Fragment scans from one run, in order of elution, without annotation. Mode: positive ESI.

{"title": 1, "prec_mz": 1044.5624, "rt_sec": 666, "peaks": {"70.0670": 18, "101.0728": 12, "245.1130": 100, "355.1566": 12, "385.1456": 12, "455.2622": 25, "472.2903": 11, "473.2986": 11, "573.2368": 13, "583.3164": 11, "584.3271": 11, "638.3546": 12, "732.0138": 14, "827.4178": 67, "828.4256": 32, "922.0165": 16, "1033.5970": 18, "1044.5723": 31}}

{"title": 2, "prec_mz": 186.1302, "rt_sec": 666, "peaks": {"61.0103": 100, "62.0105": 15, "72.9367": 7, "75.0256": 17, "89.0392": 11, "97.9715": 6, "99.0608": 8, "99.0690": 6, "100.0652": 5, "105.9370": 7, "115.0568": 10, "118.9645": 6, "127.0938": 19, "130.0393": 5, "140.0489": 6, "146.0614": 6, "157.0752": 8, "169.0730": 6}}

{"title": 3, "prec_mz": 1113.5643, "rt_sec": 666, "peaks": {"74.0584": 12, "86.0962": 37, "129.1016": 30, "147.1125": 14, "169.0971": 11, "296.1980": 12, "359.1166": 12, "360.1319": 11, "489.1758": 12, "513.2461": 12, "697.6667": 13, "711.3716": 12, "841.0902": 12, "871.1284": 13, "874.4576": 12, "1111.4183": 12, "1111.9656": 12, "1113.5702": 100}}

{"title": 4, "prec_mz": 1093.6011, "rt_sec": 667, "peaks": {"70.0648": 15, "199.1076": 21, "227.1028": 21, "229.1158": 25, "247.1266": 17, "308.1973": 20, "344.1815": 90, "345.1855": 22, "409.2428": 15, "455.2645": 17, "555.3247": 15, "583.3217": 41, "638.3483": 20, "926.4850": 60, "927.4894": 23, "1032.5896": 21, "1033.6022": 16, "1093.6038": 100}}

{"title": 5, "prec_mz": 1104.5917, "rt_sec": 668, "peaks": {"70.0651": 22, "200.1389": 19, "209.0955": 8, "211.1425": 9, "227.1016": 7, "308.1960": 11, "325.1815": 9, "344.1796": 16, "441.2568": 7, "454.2232": 14, "754.9178": 16, "982.0204": 7, "990.5333": 17, "991.0294": 29, "991.5338": 18, "1039.4838": 8, "1094.6136": 8, "1104.5956": 100}}

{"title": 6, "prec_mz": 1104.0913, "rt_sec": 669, "peaks": {"200.1376": 22, "211.1473": 11, "227.1027": 34, "228.1363": 29, "229.1187": 12, "247.1278": 19, "344.1818": 42, "527.7994": 16, "537.2963": 16, "583.3228": 12, "638.3476": 15, "818.9572": 12, "927.4843": 15, "990.5330": 41, "991.0353": 29, "991.5361": 18, "1094.0986": 20, "1104.0941": 100}}

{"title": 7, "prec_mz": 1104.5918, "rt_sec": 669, "peaks": {"70.0655": 9, "199.1063": 12, "200.1387": 8, "308.1978": 12, "344.1804": 15, "345.1859": 11, "454.2276": 8, "638.3474": 10, "818.9420": 14, "819.9517": 10, "926.4830": 9, "949.4768": 8, "990.5332": 23, "991.0315": 17, "991.5370": 15, "1094.6089": 8, "1095.1125": 7, "1104.5961": 100}}

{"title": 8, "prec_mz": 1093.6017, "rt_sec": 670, "peaks": {"70.0650": 11, "199.1071": 13, "227.1020": 18, "228.1339": 7, "229.1176": 10, "342.1814": 7, "344.1821": 53, "345.1850": 12, "455.2637": 9, "583.3215": 20, "584.3220": 8, "638.3489": 9, "865.4662": 6, "926.4856": 37, "927.4894": 19, "928.4966": 7, "1032.5948": 6, "1093.6019": 100}}

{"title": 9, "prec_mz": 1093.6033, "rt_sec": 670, "peaks": {"70.0645": 8, "199.1058": 8, "227.1029": 16, "229.1179": 7, "342.1819": 6, "344.1815": 61, "345.1857": 7, "409.2435": 5, "427.2672": 6, "454.2261": 6, "455.2654": 8, "537.3024": 5, "583.3211": 21, "638.3438": 11, "926.4864": 35, "927.4876": 22, "933.5256": 6, "1093.6044": 100}}

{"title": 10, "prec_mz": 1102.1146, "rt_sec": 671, "peaks": {"199.1089": 40, "200.1401": 25, "227.1026": 34, "245.1129": 37, "247.1291": 20, "344.1819": 81, "345.1846": 21, "409.2450": 21, "583.3208": 48, "620.3281": 21, "638.3472": 24, "926.4910": 35, "990.5351": 27, "991.0329": 28, "1093.1025": 63, "1093.6030": 100, "1094.1029": 61, "1094.6016": 28}}

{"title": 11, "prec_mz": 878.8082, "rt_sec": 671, "peaks": {"70.0653": 65, "84.0436": 37, "86.0974": 56, "101.0700": 32, "197.1291": 31, "209.1069": 27, "226.1175": 37, "227.1024": 52, "344.1812": 100, "345.1851": 34, "453.2454": 25, "540.2725": 26, "654.3581": 28, "671.8674": 28, "812.0977": 35, "832.5341": 24, "839.4528": 26, "872.4771": 25}}

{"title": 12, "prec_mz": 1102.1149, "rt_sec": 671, "peaks": {"199.1080": 46, "200.1402": 54, "227.1035": 62, "229.1180": 28, "247.1277": 36, "325.1894": 25, "342.1803": 28, "344.1807": 83, "345.1869": 29, "583.3199": 45, "638.3436": 52, "926.4872": 83, "927.4927": 30, "990.5320": 60, "1093.1006": 86, "1093.6023": 100, "1094.1046": 60, "1094.6031": 48}}

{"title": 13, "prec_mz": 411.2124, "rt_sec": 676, "peaks": {"55.0538": 5, "70.0648": 100, "71.0680": 10, "82.0551": 5, "114.0557": 5, "136.0622": 5, "155.0827": 11, "167.0621": 5, "167.0815": 4, "173.0880": 5, "180.0685": 4, "185.0917": 9, "196.0616": 6, "196.1207": 4, "197.1336": 4, "213.0885": 7, "241.1169": 4, "268.1651": 6}}

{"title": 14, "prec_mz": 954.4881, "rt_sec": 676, "peaks": {"70.0648": 38, "72.0804": 33, "86.0965": 75, "110.0704": 29, "129.1020": 33, "181.0598": 29, "186.0878": 49, "211.1098": 24, "227.1025": 32, "246.0898": 32, "303.1322": 28, "632.2661": 25, "883.2097": 33, "935.1317": 25, "950.4143": 27, "952.3383": 36, "952.7874": 27, "954.4941": 100}}

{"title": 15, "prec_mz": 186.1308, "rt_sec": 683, "peaks": {"58.9940": 4, "60.0325": 3, "61.0100": 100, "62.0099": 5, "69.0715": 4, "72.0440": 4, "75.0252": 10, "79.0201": 8, "89.0412": 4, "90.0336": 3, "99.0619": 19, "101.0428": 5, "115.0574": 3, "115.0833": 3, "127.0931": 11, "145.1058": 4, "146.0633": 4, "146.1059": 5}}

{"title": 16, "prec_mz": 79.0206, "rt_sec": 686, "peaks": {"46.9931": 4, "48.9756": 12, "60.4813": 2, "61.0091": 3, "62.0187": 5, "62.9904": 6, "63.9977": 100, "79.0213": 45}}

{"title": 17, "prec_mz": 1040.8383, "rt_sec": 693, "peaks": {"70.0645": 15, "86.0963": 100, "87.0987": 12, "102.0539": 22, "169.0965": 24, "672.3228": 19, "672.3879": 14, "738.4015": 13, "783.8236": 27, "793.4269": 20, "806.0359": 13, "851.9615": 13, "873.2111": 15, "991.5494": 13, "1023.8589": 13, "1030.2351": 23, "1038.9587": 13, "1040.8436": 15}}

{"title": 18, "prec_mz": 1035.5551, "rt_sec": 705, "peaks": {"245.1124": 100, "298.1803": 13, "340.1584": 21, "350.1326": 16, "356.1481": 13, "427.2656": 13, "467.2684": 12, "469.2243": 13, "520.2929": 13, "583.3179": 25, "729.3980": 13, "827.4222": 41, "828.4263": 13, "930.0083": 15, "1020.6676": 13, "1027.0392": 14, "1032.5851": 20, "1033.6008": 18}}

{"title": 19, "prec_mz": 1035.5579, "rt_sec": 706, "peaks": {"70.0638": 33, "86.0955": 25, "120.0808": 23, "245.1147": 100, "246.1153": 27, "455.2668": 33, "537.2944": 31, "565.8428": 19, "583.3193": 42, "585.3259": 21, "638.3428": 20, "682.3878": 19, "827.4200": 73, "828.4139": 25, "914.0078": 26, "930.5051": 50, "1032.5950": 27, "1035.5596": 26}}

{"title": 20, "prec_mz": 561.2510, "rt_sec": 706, "peaks": {"70.0270": 7, "70.0648": 17, "89.0611": 6, "107.0497": 7, "116.0695": 15, "186.0712": 6, "197.0920": 7, "230.1532": 6, "301.1489": 7, "375.1682": 7, "403.1681": 7, "430.1837": 6, "479.2305": 9, "498.7284": 8, "525.2608": 7, "525.7627": 8, "539.7656": 8, "561.2505": 100}}

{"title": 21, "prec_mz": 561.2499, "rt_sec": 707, "peaks": {"70.0650": 28, "116.0716": 7, "136.0747": 8, "150.0525": 4, "164.9291": 4, "204.1348": 4, "229.1381": 5, "239.1810": 4, "251.0709": 4, "309.1316": 6, "336.1467": 5, "344.1506": 4, "441.2072": 5, "471.7468": 5, "479.7824": 5, "547.2563": 6, "553.2651": 5, "561.2498": 100}}

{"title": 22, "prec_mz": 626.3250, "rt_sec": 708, "peaks": {"70.0644": 48, "71.0683": 15, "116.0709": 48, "160.0502": 100, "178.0610": 13, "183.1493": 38, "188.0450": 39, "206.0555": 10, "211.1449": 59, "212.1450": 15, "229.1549": 10, "255.1257": 7, "273.1340": 65, "274.1406": 13, "283.1349": 12, "301.1292": 33, "326.2105": 16, "398.1837": 10}}

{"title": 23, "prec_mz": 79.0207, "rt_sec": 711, "peaks": {"46.9948": 11, "48.9743": 7, "61.0098": 14, "62.0185": 15, "63.9974": 100, "79.0209": 22}}

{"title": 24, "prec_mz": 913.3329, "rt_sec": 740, "peaks": {"70.0652": 4, "167.0171": 2, "309.2417": 2, "343.0833": 7, "344.0879": 3, "369.0630": 38, "370.0628": 12, "371.0552": 4, "468.1661": 100, "469.1680": 24, "470.1687": 4}}

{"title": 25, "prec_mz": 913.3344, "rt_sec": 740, "peaks": {"343.0828": 10, "369.0633": 53, "370.0666": 6, "416.1043": 2, "468.1669": 100, "469.1696": 25, "470.1675": 3}}

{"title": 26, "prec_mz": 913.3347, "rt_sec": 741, "peaks": {"343.0826": 11, "369.0624": 49, "370.0648": 8, "371.0613": 3, "468.1662": 100, "469.1709": 20, "470.1637": 5}}

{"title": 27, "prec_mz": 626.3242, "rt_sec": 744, "peaks": {"70.0645": 53, "86.0956": 6, "110.0050": 6, "116.0713": 17, "160.0507": 9, "183.1481": 20, "188.0449": 100, "189.0463": 15, "206.0586": 11, "211.1451": 37, "212.1467": 8, "217.0708": 12, "273.1320": 19, "301.1300": 27, "302.1300": 11, "326.2069": 15, "398.1808": 13, "399.1858": 14}}

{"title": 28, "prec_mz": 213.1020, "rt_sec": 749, "peaks": {"70.0660": 12, "77.0370": 13, "93.0554": 9, "128.0494": 9, "129.0582": 8, "137.0921": 12, "144.0685": 16, "144.0800": 25, "145.0837": 9, "155.0634": 20, "166.0660": 10, "168.0679": 14, "169.0789": 7, "170.0830": 40, "173.1093": 12, "198.0797": 30, "199.0822": 11, "213.1040": 100}}

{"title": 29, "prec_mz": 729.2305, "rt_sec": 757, "peaks": {"70.9804": 23, "132.0126": 8, "146.0940": 9, "193.0330": 12, "221.0284": 17, "223.0427": 28, "225.0608": 12, "241.0554": 19, "249.1225": 8, "275.0644": 15, "305.0675": 8, "384.0968": 7, "401.1572": 8, "499.1415": 100, "500.1452": 14, "517.1252": 7, "517.1517": 71, "518.1572": 10}}

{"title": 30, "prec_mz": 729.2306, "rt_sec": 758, "peaks": {"56.9639": 20, "70.9802": 65, "71.0734": 8, "118.0870": 10, "193.0308": 11, "209.0351": 10, "223.0430": 58, "224.0467": 10, "225.0584": 11, "242.0595": 9, "256.0020": 10, "259.0612": 13, "275.0627": 12, "456.1557": 13, "499.1415": 100, "500.1419": 42, "501.1445": 11, "517.1522": 43}}

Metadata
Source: Pseudomonas aeruginosa
Instrument: timsTOF Pro
Method: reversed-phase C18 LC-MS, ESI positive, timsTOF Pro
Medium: LB medium
Strain: isolate CH4681
Time: grown to OD600 about 2
Extract: methanol
Material: bacterial cell pellet
Dataset: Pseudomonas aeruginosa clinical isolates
